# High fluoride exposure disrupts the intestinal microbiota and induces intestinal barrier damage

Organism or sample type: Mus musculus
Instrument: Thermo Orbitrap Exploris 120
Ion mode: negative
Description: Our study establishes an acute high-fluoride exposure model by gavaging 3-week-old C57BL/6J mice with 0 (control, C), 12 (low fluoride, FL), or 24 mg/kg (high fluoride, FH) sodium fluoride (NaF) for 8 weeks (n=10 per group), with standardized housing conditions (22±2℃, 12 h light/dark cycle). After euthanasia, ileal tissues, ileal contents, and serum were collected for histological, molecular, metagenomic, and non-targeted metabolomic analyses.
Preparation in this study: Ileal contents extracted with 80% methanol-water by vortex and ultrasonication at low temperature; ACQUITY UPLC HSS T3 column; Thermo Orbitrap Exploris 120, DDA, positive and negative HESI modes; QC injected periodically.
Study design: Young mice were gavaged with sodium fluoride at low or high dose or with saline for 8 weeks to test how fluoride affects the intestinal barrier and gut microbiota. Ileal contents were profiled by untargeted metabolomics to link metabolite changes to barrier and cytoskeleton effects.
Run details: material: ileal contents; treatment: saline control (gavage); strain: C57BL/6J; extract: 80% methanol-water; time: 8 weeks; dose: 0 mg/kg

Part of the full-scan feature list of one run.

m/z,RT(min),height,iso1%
641.1303,1.00,4.5e5,37
287.0700,1.01,8.7e5,17
373.1355,1.01,8.5e5,18
206.0489,1.01,1.5e6,-
231.1345,1.01,8.3e5,11
495.1823,1.01,5.2e5,20
75.0086,1.02,1.7e6,-
297.0212,1.02,6.7e5,-
513.0255,1.02,5.3e5,-
203.1033,1.02,5.3e5,-
189.0401,1.02,3.0e6,-
114.9328,1.02,2.2e6,-
315.9794,1.02,1.6e6,8
325.9962,1.02,1.3e6,-
257.0774,1.03,6.5e5,16
264.0179,1.04,7.6e5,-
190.9281,1.04,6.9e5,-
219.0770,1.04,6.5e5,-
371.0213,1.04,5.2e5,-
408.1401,1.05,3.7e6,23
376.1348,1.05,1.3e6,20
352.0809,1.05,1.1e6,10
374.1195,1.05,4.5e5,-
488.0971,1.05,2.0e6,18
317.0983,1.05,1.8e6,13
274.1402,1.05,9.9e5,-
357.9898,1.05,6.4e5,-
520.1774,1.05,5.9e5,-
303.0825,1.05,4.5e5,-
114.9328,1.06,3.2e6,-
292.1031,1.06,1.6e6,13
356.1088,1.06,1.6e6,12
393.0962,1.06,1.2e6,-
411.0850,1.06,1.1e6,22
184.0611,1.06,8.7e5,-
187.1084,1.06,6.8e5,-
491.1178,1.06,6.0e5,-
165.0223,1.06,5.9e5,-
406.0473,1.06,4.8e5,-
204.0873,1.06,4.6e5,-
433.1929,1.06,4.5e5,-
115.0034,1.06,2.7e6,-
343.0773,1.06,2.4e6,17
255.9950,1.06,1.9e6,-
401.1667,1.06,1.8e6,-
289.1035,1.06,1.0e6,16
358.1610,1.06,9.2e5,-
242.0157,1.06,8.2e5,-
234.0073,1.06,8.0e5,-
173.0928,1.07,2.2e6,9
249.0069,1.07,9.1e5,-
294.0647,1.07,6.0e5,-
231.1346,1.07,5.4e5,-
73.0293,1.07,2.6e6,-
527.1191,1.07,2.4e6,24
447.1625,1.07,2.1e6,20
426.0636,1.07,6.5e5,-
118.0224,1.08,3.5e6,15
312.0942,1.08,3.3e6,13
254.0698,1.08,3.3e6,9
358.1245,1.08,3.2e6,15
440.1888,1.08,1.4e6,14
99.0085,1.08,1.0e6,-
391.1031,1.08,9.3e5,-
329.0843,1.08,8.2e5,-
582.1966,1.08,7.2e5,35
217.1190,1.08,6.2e5,-
569.1617,1.08,2.9e6,23
800.2810,1.08,2.3e6,39
631.1523,1.08,1.7e6,27
434.1167,1.08,9.4e5,21
647.1294,1.08,9.3e5,22
334.0762,1.08,9.2e5,21
382.0994,1.08,8.4e5,24
651.2118,1.08,7.4e5,37
380.0329,1.09,2.0e6,11
497.1074,1.09,7.6e5,-
601.1608,1.09,7.4e5,34
370.1357,1.10,1.2e6,-
331.1141,1.10,6.3e5,-
518.1743,1.10,3.7e6,23
88.0402,1.10,7.7e5,-
382.1356,1.10,6.0e5,-
346.1245,1.11,1.8e6,15
231.0981,1.11,7.1e5,-
503.1633,1.11,6.8e5,21
91.0035,1.11,3.7e6,-
262.1290,1.11,2.3e6,14
250.0386,1.11,9.6e5,-
256.0587,1.11,6.5e5,-
349.0449,1.11,4.7e5,-
287.0546,1.11,2.3e6,13
540.1792,1.11,6.7e5,23
358.0817,1.11,6.1e5,-
342.9902,1.11,5.0e5,-
296.5476,1.11,4.6e5,-
358.1608,1.12,5.7e5,-
274.0384,1.12,5.6e5,-
361.1057,1.12,3.1e6,16
491.1926,1.12,2.0e6,-
